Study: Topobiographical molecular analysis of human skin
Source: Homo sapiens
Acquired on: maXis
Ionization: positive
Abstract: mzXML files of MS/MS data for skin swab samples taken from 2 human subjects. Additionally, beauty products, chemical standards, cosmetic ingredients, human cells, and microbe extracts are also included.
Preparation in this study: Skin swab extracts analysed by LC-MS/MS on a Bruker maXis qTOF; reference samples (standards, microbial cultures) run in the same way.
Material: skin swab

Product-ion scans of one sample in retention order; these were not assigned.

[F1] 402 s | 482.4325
small peaks, below 15%: 255.236 284.174 316.291 467.383 175.128
mid-size peaks, 15-50%: 466.381 177.114 133.086
big peaks, above 50% of base peak: 465.378 283.174

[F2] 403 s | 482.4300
small peaks, below 15%: 271.259 284.176 315.289
mid-size peaks, 15-50%: 466.381 133.084 177.112 221.137 399.306
big peaks, above 50% of base peak: 465.377 283.174

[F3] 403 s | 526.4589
small peaks, below 15%: 133.085 315.286 221.135 265.156 271.262
mid-size peaks, 15-50%: 327.200 328.207 177.114
big peaks, above 50% of base peak: 509.405 510.406

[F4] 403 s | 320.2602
small peaks, below 15%: 219.158 303.216 99.009 173.079 191.094 202.152 229.142
mid-size peaks, 15-50%: 146.088
big peaks, above 50% of base peak: 145.086 201.149

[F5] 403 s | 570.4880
small peaks, below 15%: 117.090 555.434 283.261 309.187 327.200 372.231
mid-size peaks, 15-50%: 371.225 554.439 255.229
big peaks, above 50% of base peak: 553.429

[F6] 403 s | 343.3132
small peaks, below 15%: 340.291 284.284 311.272 341.219 340.714
mid-size peaks, 15-50%: 163.076 283.280 105.033 341.266
big peaks, above 50% of base peak: 282.279

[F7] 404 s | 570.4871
small peaks, below 15%: 568.442 372.230 256.232 555.432
mid-size peaks, 15-50%: 371.228 255.232 554.429 133.085 177.111
big peaks, above 50% of base peak: 553.430

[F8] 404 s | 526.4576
small peaks, below 15%: 315.284 255.232 159.118 183.212
mid-size peaks, 15-50%: 510.410 221.139 133.084 177.112
big peaks, above 50% of base peak: 509.406 327.202

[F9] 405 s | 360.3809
small peaks, below 15%: 109.101 111.083 201.108
mid-size peaks, 15-50%: 91.054 164.080 215.091 105.033 358.299 341.211
big peaks, above 50% of base peak: 163.075

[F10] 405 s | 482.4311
small peaks, below 15%: 183.209 315.291 467.381 404.222 399.305
mid-size peaks, 15-50%: 133.085 466.380 177.111
big peaks, above 50% of base peak: 465.379 283.175

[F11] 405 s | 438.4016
small peaks, below 15%: 357.284 134.087 195.122 113.131
mid-size peaks, 15-50%: 356.285 133.085 422.354
big peaks, above 50% of base peak: 239.149 421.353 355.280

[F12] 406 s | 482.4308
small peaks, below 15%: 195.124 183.211 467.384 404.217
mid-size peaks, 15-50%: 133.085 466.382 177.112 284.179
big peaks, above 50% of base peak: 283.174 465.378

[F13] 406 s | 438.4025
small peaks, below 15%: 177.109 423.357 357.281
mid-size peaks, 15-50%: 133.085 356.285 422.355 240.152
big peaks, above 50% of base peak: 239.149 421.352 355.282

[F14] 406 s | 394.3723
small peaks, below 15%: 133.085 134.087 379.328 375.328 161.065 177.115
mid-size peaks, 15-50%: 196.126 378.331
big peaks, above 50% of base peak: 195.123 377.326

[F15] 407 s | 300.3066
mid-size peaks, 15-50%: 281.246 282.275 263.236 191.180
big peaks, above 50% of base peak: 257.248 283.265 284.262 239.232 245.228 111.115

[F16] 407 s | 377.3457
small peaks, below 15%: 177.109 255.225 179.118 319.282 177.083 249.235
mid-size peaks, 15-50%: 133.087 151.098 196.125
big peaks, above 50% of base peak: 195.123

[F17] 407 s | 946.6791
small peaks, below 15%: 929.596 283.264 133.085 930.610 798.155 350.334 284.264 123.080
mid-size peaks, 15-50%: 256.235
big peaks, above 50% of base peak: 255.231

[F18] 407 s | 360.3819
small peaks, below 15%: 204.085 133.101 173.137 268.300 106.049
mid-size peaks, 15-50%: 91.053 185.082 164.080 105.035
big peaks, above 50% of base peak: 163.075

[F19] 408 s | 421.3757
mid-size peaks, 15-50%: 129.019
big peaks, above 50% of base peak: 239.149 259.152 217.034 273.097 213.077 185.081 157.012 329.160 133.087

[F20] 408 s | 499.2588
small peaks, below 15%: 105.033 178.094 377.195 493.883 239.144 378.202
big peaks, above 50% of base peak: 177.091

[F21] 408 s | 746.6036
mid-size peaks, 15-50%: 133.087 741.469 316.294 730.529 397.246 177.113
big peaks, above 50% of base peak: 729.535 738.977 341.266 283.260

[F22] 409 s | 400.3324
small peaks, below 15%: 273.095 329.153
mid-size peaks, 15-50%: 157.013 129.019 217.034 139.002 111.007 213.076
big peaks, above 50% of base peak: 185.081 259.154

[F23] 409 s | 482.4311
small peaks, below 15%: 177.111 284.178 400.310 183.210 467.385
mid-size peaks, 15-50%: 466.383 133.086 399.308
big peaks, above 50% of base peak: 465.378 283.176

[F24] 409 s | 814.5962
small peaks, below 15%: 805.030 221.134 284.266 805.535 808.496
mid-size peaks, 15-50%: 256.237 283.262 798.528 797.518
big peaks, above 50% of base peak: 255.232

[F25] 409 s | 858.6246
small peaks, below 15%: 851.526 111.043 849.050 849.543 261.125 501.244
mid-size peaks, 15-50%: 256.234 841.561
big peaks, above 50% of base peak: 255.232 283.262

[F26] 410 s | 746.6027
mid-size peaks, 15-50%: 730.533 741.984 309.191 740.000
big peaks, above 50% of base peak: 283.263 547.328 738.986 729.536 739.490 133.085

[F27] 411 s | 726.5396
small peaks, below 15%: 256.237 309.277 171.135
mid-size peaks, 15-50%: 709.476 283.264 284.266 710.474 719.964 716.966
big peaks, above 50% of base peak: 255.232

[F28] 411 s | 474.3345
small peaks, below 15%: 195.120 144.073 277.145 109.101 133.087 373.215 455.350 221.142
mid-size peaks, 15-50%: 378.329
big peaks, above 50% of base peak: 377.325

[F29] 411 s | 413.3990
mid-size peaks, 15-50%: 233.229 396.373 105.069 177.128 215.181 173.132 199.157 271.156 411.301
big peaks, above 50% of base peak: 395.367

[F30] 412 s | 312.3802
mid-size peaks, 15-50%: 125.129 134.107 186.141 278.274 137.136 135.044 104.056
big peaks, above 50% of base peak: 149.022 122.108 149.057

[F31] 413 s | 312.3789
mid-size peaks, 15-50%: 110.978 259.233 91.056 111.120 153.163 293.211 149.023 268.263 125.136
big peaks, above 50% of base peak: 149.060

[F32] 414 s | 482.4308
small peaks, below 15%: 177.113 284.177 183.211 271.264 265.164 221.140
mid-size peaks, 15-50%: 466.383 133.085
big peaks, above 50% of base peak: 283.175 465.378

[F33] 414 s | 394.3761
small peaks, below 15%: 378.329 149.025 151.095 177.110 183.214 379.337
mid-size peaks, 15-50%: 377.326 133.085 196.126
big peaks, above 50% of base peak: 195.123

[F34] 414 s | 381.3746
small peaks, below 15%: 112.099 115.057 131.085 177.171 111.093 117.068
mid-size peaks, 15-50%: 255.211 157.098 159.116
big peaks, above 50% of base peak: 381.377

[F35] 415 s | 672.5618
mid-size peaks, 15-50%: 309.279 133.086 115.110 177.112 669.439 227.124 347.279
big peaks, above 50% of base peak: 173.154 655.494 231.194

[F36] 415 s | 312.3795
big peaks, above 50% of base peak: 149.057 223.115 151.111 242.814 273.055 125.131 105.032 217.148 234.908 237.236

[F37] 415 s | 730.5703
small peaks, below 15%: 727.961 719.439 728.455 599.389
mid-size peaks, 15-50%: 256.236 714.496 133.087 283.264 284.262
big peaks, above 50% of base peak: 255.232

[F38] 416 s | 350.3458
small peaks, below 15%: 133.086 152.100 119.085 183.214 271.259 277.101 299.712 127.149
mid-size peaks, 15-50%: 333.299
big peaks, above 50% of base peak: 151.096

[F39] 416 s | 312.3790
big peaks, above 50% of base peak: 295.199 239.976 253.035 275.766 149.059

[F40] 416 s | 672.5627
mid-size peaks, 15-50%: 256.236 613.327 347.270 290.242 463.351 291.218
big peaks, above 50% of base peak: 173.153 255.231 309.280 655.500

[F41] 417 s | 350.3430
small peaks, below 15%: 152.100 334.304 184.215 133.083 304.179
mid-size peaks, 15-50%: 333.302
big peaks, above 50% of base peak: 151.097

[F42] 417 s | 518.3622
small peaks, below 15%: 239.148 133.085 439.378 177.092 440.387 507.999 177.112
mid-size peaks, 15-50%: 438.380 422.351
big peaks, above 50% of base peak: 421.353

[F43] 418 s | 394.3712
small peaks, below 15%: 197.139 160.992 375.255 199.196 207.015
mid-size peaks, 15-50%: 133.088 196.126 378.327
big peaks, above 50% of base peak: 195.123 377.325

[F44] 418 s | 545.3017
mid-size peaks, 15-50%: 239.080 441.314 237.076 311.174 422.306
big peaks, above 50% of base peak: 289.212 465.391 309.280 283.181 142.935

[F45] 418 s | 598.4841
small peaks, below 15%: 256.233 177.116 315.282 107.088 309.282
mid-size peaks, 15-50%: 133.086 581.422 283.262 387.310
big peaks, above 50% of base peak: 255.233

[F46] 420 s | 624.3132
small peaks, below 15%: 487.362 177.111 163.044 329.224 500.280
mid-size peaks, 15-50%: 221.117 105.033 369.134 164.079
big peaks, above 50% of base peak: 163.076

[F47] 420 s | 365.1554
mid-size peaks, 15-50%: 119.084 175.000 280.135 300.287 327.250 218.143 236.141
big peaks, above 50% of base peak: 251.045 201.149 202.151

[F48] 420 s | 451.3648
small peaks, below 15%: 379.303 157.103 373.312 109.065 275.198
mid-size peaks, 15-50%: 397.311 434.337 416.322
big peaks, above 50% of base peak: 415.320 433.331

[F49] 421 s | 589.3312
mid-size peaks, 15-50%: 183.097 177.117 221.073 227.128 377.263 160.952 292.851
big peaks, above 50% of base peak: 142.939 469.350 509.412

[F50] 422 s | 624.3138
small peaks, below 15%: 164.080 427.179 337.108 547.359 311.294 239.163 455.377
mid-size peaks, 15-50%: 105.034 221.116
big peaks, above 50% of base peak: 163.075

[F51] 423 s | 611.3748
small peaks, below 15%: 395.369 533.390 177.112 603.905 609.439 283.261
mid-size peaks, 15-50%: 532.392
big peaks, above 50% of base peak: 531.386

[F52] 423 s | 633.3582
mid-size peaks, 15-50%: 142.939 514.381 631.445 553.431 239.090 630.237 195.063 469.352 554.431
big peaks, above 50% of base peak: 513.380

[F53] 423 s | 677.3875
small peaks, below 15%: 142.937 365.130 513.376 576.412 161.131 221.080
mid-size peaks, 15-50%: 558.407 675.456 239.088
big peaks, above 50% of base peak: 557.402

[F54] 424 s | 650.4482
small peaks, below 15%: 554.436 311.251 572.466 133.089 309.279 365.140
mid-size peaks, 15-50%: 571.457 575.415 553.429
big peaks, above 50% of base peak: 570.459

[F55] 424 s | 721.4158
small peaks, below 15%: 620.437 619.440 622.445 311.289 557.406 287.145 621.451 617.422
mid-size peaks, 15-50%: 602.427
big peaks, above 50% of base peak: 601.429

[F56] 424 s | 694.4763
small peaks, below 15%: 133.086 686.966 616.491 598.465 177.114 221.136
mid-size peaks, 15-50%: 615.486 619.436 597.461
big peaks, above 50% of base peak: 614.483

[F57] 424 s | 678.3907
small peaks, below 15%: 243.123 239.086 287.144 142.939
mid-size peaks, 15-50%: 597.458 365.139 283.111 559.410
big peaks, above 50% of base peak: 557.403 558.408

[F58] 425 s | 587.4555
mid-size peaks, 15-50%: 311.250 541.838 579.410 538.868 581.387 117.092
big peaks, above 50% of base peak: 578.910 509.404 133.085 539.371

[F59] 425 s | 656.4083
small peaks, below 15%: 577.420 605.401 604.906 309.278 311.252 571.451 365.141 366.135
mid-size peaks, 15-50%: 576.416
big peaks, above 50% of base peak: 575.413

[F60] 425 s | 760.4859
small peaks, below 15%: 665.472 666.471 659.516 645.453
mid-size peaks, 15-50%: 664.467
big peaks, above 50% of base peak: 663.466

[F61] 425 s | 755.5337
small peaks, below 15%: 660.511 277.102 531.398 570.393 710.414 739.447 752.523
mid-size peaks, 15-50%: 659.513
big peaks, above 50% of base peak: 658.509 663.463

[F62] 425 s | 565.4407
mid-size peaks, 15-50%: 514.880 517.355 102.068 519.334 133.086 514.372
big peaks, above 50% of base peak: 556.896 516.853 557.396 559.368

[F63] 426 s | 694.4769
small peaks, below 15%: 311.290 598.453 691.957 694.474
mid-size peaks, 15-50%: 615.487 616.493 619.441 597.462 312.298
big peaks, above 50% of base peak: 614.483

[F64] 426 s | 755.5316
small peaks, below 15%: 660.525 476.330 737.502 126.136 472.852 287.122
mid-size peaks, 15-50%: 659.510
big peaks, above 50% of base peak: 658.511 663.464

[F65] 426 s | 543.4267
mid-size peaks, 15-50%: 535.891 492.866 133.088 495.337 493.371
big peaks, above 50% of base peak: 534.885 535.388 494.840 492.364 537.860

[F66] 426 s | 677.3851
mid-size peaks, 15-50%: 558.408 221.134 675.470 597.450 413.253 290.179
big peaks, above 50% of base peak: 365.137 557.406 337.107 171.139

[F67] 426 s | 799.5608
small peaks, below 15%: 704.542 708.489 427.213 797.460 797.797 89.060 353.249
mid-size peaks, 15-50%: 703.544
big peaks, above 50% of base peak: 702.536 707.493

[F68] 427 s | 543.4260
mid-size peaks, 15-50%: 495.345 535.384 494.840 492.871 535.882 492.365 536.387 525.374 133.086
big peaks, above 50% of base peak: 534.886

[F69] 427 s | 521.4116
small peaks, below 15%: 471.351
mid-size peaks, 15-50%: 513.376 513.879 515.351 472.830 515.850 470.860 177.112 516.345
big peaks, above 50% of base peak: 512.872

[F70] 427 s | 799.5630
small peaks, below 15%: 704.540 133.084 320.313 400.279 405.231 796.468 797.403
mid-size peaks, 15-50%: 703.540
big peaks, above 50% of base peak: 702.537 707.489

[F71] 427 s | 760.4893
small peaks, below 15%: 221.139 666.475 753.002 645.451 146.094 177.118 271.217
mid-size peaks, 15-50%: 664.467 427.212
big peaks, above 50% of base peak: 663.465

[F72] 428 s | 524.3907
small peaks, below 15%: 133.085
mid-size peaks, 15-50%: 513.375 513.876 522.388 177.110 515.851 515.354
big peaks, above 50% of base peak: 521.887 521.385 512.871

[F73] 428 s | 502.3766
mid-size peaks, 15-50%: 493.335 493.837 133.084 491.860 421.197 500.374
big peaks, above 50% of base peak: 499.373 499.875 490.860 491.363

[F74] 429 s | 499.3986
small peaks, below 15%: 482.341 492.362 482.384
mid-size peaks, 15-50%: 491.358 392.751 491.865 493.840 450.832
big peaks, above 50% of base peak: 490.860 493.334

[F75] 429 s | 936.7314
big peaks, above 50% of base peak: 919.661 109.028 171.138 177.112 133.087 871.565 934.650 934.563 285.283 117.090

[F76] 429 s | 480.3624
mid-size peaks, 15-50%: 477.864 469.846 373.214 133.085 478.363
big peaks, above 50% of base peak: 468.845 471.322 469.348 477.358 471.825

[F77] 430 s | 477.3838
small peaks, below 15%: 370.735 373.212 177.112 371.230
mid-size peaks, 15-50%: 471.324 471.825 469.848 133.085
big peaks, above 50% of base peak: 468.846 469.346

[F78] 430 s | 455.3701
small peaks, below 15%: 351.199 133.087 340.210 438.319
mid-size peaks, 15-50%: 449.312 447.839 449.810 348.718
big peaks, above 50% of base peak: 446.831 447.332

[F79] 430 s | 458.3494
mid-size peaks, 15-50%: 455.846 446.835 351.201 450.316 456.348 177.113 447.832
big peaks, above 50% of base peak: 449.311 449.812 447.333

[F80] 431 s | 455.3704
mid-size peaks, 15-50%: 449.811 348.720 447.832 133.084 340.210 102.066 417.339
big peaks, above 50% of base peak: 446.832 449.311 447.332

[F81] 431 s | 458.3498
mid-size peaks, 15-50%: 447.332 446.831 455.849 232.129 448.336 351.200
big peaks, above 50% of base peak: 449.306 449.808 447.835 455.344

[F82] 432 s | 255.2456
mid-size peaks, 15-50%: 123.116 135.117 121.101 139.112 237.220 190.003 177.163
big peaks, above 50% of base peak: 219.210 149.133 163.148

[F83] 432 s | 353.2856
mid-size peaks, 15-50%: 214.026 231.145 307.280 201.026 253.076 285.000
big peaks, above 50% of base peak: 331.297 152.100 173.999 350.866

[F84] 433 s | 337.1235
mid-size peaks, 15-50%: 313.279 163.115 299.182 335.172 118.071 194.121 152.066 164.872
big peaks, above 50% of base peak: 335.120 200.151

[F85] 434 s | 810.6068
mid-size peaks, 15-50%: 741.372 306.231 307.260 807.509 808.017
big peaks, above 50% of base peak: 806.613 311.294 807.592 795.549 808.511

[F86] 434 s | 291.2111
small peaks, below 15%: 162.063 118.043 102.048 129.045
mid-size peaks, 15-50%: 133.064 180.074 103.055
big peaks, above 50% of base peak: 161.060 179.070

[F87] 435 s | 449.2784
small peaks, below 15%: 415.323 413.283
mid-size peaks, 15-50%: 370.302
big peaks, above 50% of base peak: 369.298

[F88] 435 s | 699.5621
mid-size peaks, 15-50%: 309.196 283.267 285.281 696.479 286.286 263.147
big peaks, above 50% of base peak: 503.304 177.111 133.085 329.302

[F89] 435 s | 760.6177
big peaks, above 50% of base peak: 744.552 171.138 133.085 757.567 227.199 228.202 311.301 753.993 743.545 365.149

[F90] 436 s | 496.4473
small peaks, below 15%: 315.288 177.112 369.291 470.257 284.180 418.241
mid-size peaks, 15-50%: 479.394 414.322 480.398
big peaks, above 50% of base peak: 283.175

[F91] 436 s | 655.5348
mid-size peaks, 15-50%: 285.278 329.304 221.138 283.263 653.432 265.162 168.106 309.191
big peaks, above 50% of base peak: 133.086 177.113

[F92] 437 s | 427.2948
small peaks, below 15%: 113.133 285.280 409.350 407.316 390.301
mid-size peaks, 15-50%: 348.319 133.087 197.229
big peaks, above 50% of base peak: 347.315 151.097

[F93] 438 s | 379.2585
small peaks, below 15%: 204.081 203.072 233.079
mid-size peaks, 15-50%: 232.076 251.089
big peaks, above 50% of base peak: 250.087

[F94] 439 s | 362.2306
small peaks, below 15%: 176.062
mid-size peaks, 15-50%: 203.073 163.074 251.089 177.069 233.079 105.033
big peaks, above 50% of base peak: 250.087 232.076 204.080

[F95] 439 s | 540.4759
small peaks, below 15%: 327.204 285.280 177.111 525.427 221.137 329.304 286.281
mid-size peaks, 15-50%: 524.424 133.086
big peaks, above 50% of base peak: 523.420

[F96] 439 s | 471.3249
small peaks, below 15%: 133.085 196.125 455.332 177.111 347.317 409.185
mid-size peaks, 15-50%: 392.344 471.331 195.124
big peaks, above 50% of base peak: 391.342

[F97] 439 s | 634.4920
mid-size peaks, 15-50%: 622.961 227.126 284.262 355.229 627.096 285.266 631.410 311.295
big peaks, above 50% of base peak: 283.263 632.914

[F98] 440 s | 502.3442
small peaks, below 15%: 124.084 482.409 169.031 125.103 146.097 111.078 127.983 191.108
mid-size peaks, 15-50%: 112.086
big peaks, above 50% of base peak: 141.114

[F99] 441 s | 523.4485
mid-size peaks, 15-50%: 327.201 329.304 113.135 221.138 479.380 284.266 241.253
big peaks, above 50% of base peak: 283.261 177.111 133.086

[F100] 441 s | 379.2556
small peaks, below 15%: 204.079 233.079 105.032 363.294 205.080 268.065 182.104
mid-size peaks, 15-50%: 232.076 251.085
big peaks, above 50% of base peak: 250.085

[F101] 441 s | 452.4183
small peaks, below 15%: 133.086 221.137 437.372 177.111 240.152 197.226 241.250
mid-size peaks, 15-50%: 239.149 436.372
big peaks, above 50% of base peak: 435.368

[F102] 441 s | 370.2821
small peaks, below 15%: 273.282 368.430 155.182 312.321 333.251 211.245 211.271
mid-size peaks, 15-50%: 311.313
big peaks, above 50% of base peak: 310.311

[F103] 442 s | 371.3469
small peaks, below 15%: 211.244 295.263 312.316 369.382 265.249 183.999 273.282
mid-size peaks, 15-50%: 311.312
big peaks, above 50% of base peak: 310.310 369.297

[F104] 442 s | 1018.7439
small peaks, below 15%: 357.196 1014.814 457.350 221.139 259.172 236.169 307.684 503.286
mid-size peaks, 15-50%: 413.323
big peaks, above 50% of base peak: 283.263

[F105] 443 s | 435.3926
small peaks, below 15%: 111.115
mid-size peaks, 15-50%: 177.111 195.123 391.343 197.227 134.088 151.094 428.205
big peaks, above 50% of base peak: 239.149 133.086

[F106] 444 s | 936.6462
mid-size peaks, 15-50%: 556.293 761.411 413.345 227.125
big peaks, above 50% of base peak: 283.263 133.085 284.256 203.140 933.613 311.297

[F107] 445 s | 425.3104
big peaks, above 50% of base peak: 281.245 409.341 405.330 423.362 197.141 171.142 159.123 293.289 419.487 137.087

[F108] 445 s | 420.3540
small peaks, below 15%: 418.336 417.331 339.285 177.110 400.321 403.305 324.032 399.326
mid-size peaks, 15-50%: 172.139
big peaks, above 50% of base peak: 171.138

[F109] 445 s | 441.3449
big peaks, above 50% of base peak: 239.236 205.197 125.134 175.076 130.077 284.269 181.037 186.084 189.126 213.049

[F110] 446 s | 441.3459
big peaks, above 50% of base peak: 400.302 239.238 301.235 145.123 102.062 127.112 349.185 96.088 215.174 325.296

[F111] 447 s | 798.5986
small peaks, below 15%: 796.580 391.204 413.185
mid-size peaks, 15-50%: 794.565 781.524 284.265 251.048 795.565 782.532
big peaks, above 50% of base peak: 283.263

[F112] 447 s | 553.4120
small peaks, below 15%: 311.292 548.344 109.102
mid-size peaks, 15-50%: 544.867 545.374 310.281 545.870 547.852 547.341
big peaks, above 50% of base peak: 309.278

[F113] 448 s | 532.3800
small peaks, below 15%: 133.087 310.282 437.375 239.149 457.343
mid-size peaks, 15-50%: 452.394 436.371 453.396
big peaks, above 50% of base peak: 435.368 309.278

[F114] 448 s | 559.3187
mid-size peaks, 15-50%: 311.285 279.828 243.149 557.367 155.096 232.132
big peaks, above 50% of base peak: 309.279 177.113 310.282 142.936

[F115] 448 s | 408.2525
small peaks, below 15%: 153.067 233.037 251.097
mid-size peaks, 15-50%: 252.049
big peaks, above 50% of base peak: 251.047

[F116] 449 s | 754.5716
small peaks, below 15%: 311.294 284.269 739.509 413.178 752.445 700.465
mid-size peaks, 15-50%: 366.139 737.500
big peaks, above 50% of base peak: 365.135 283.263

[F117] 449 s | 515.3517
small peaks, below 15%: 309.279 133.087 285.280 177.113 437.377 240.153 310.280
mid-size peaks, 15-50%: 239.149 436.370
big peaks, above 50% of base peak: 435.368

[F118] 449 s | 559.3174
small peaks, below 15%: 133.085
mid-size peaks, 15-50%: 480.414 310.284 177.112 311.290 479.392 481.254 265.166 435.382
big peaks, above 50% of base peak: 309.280
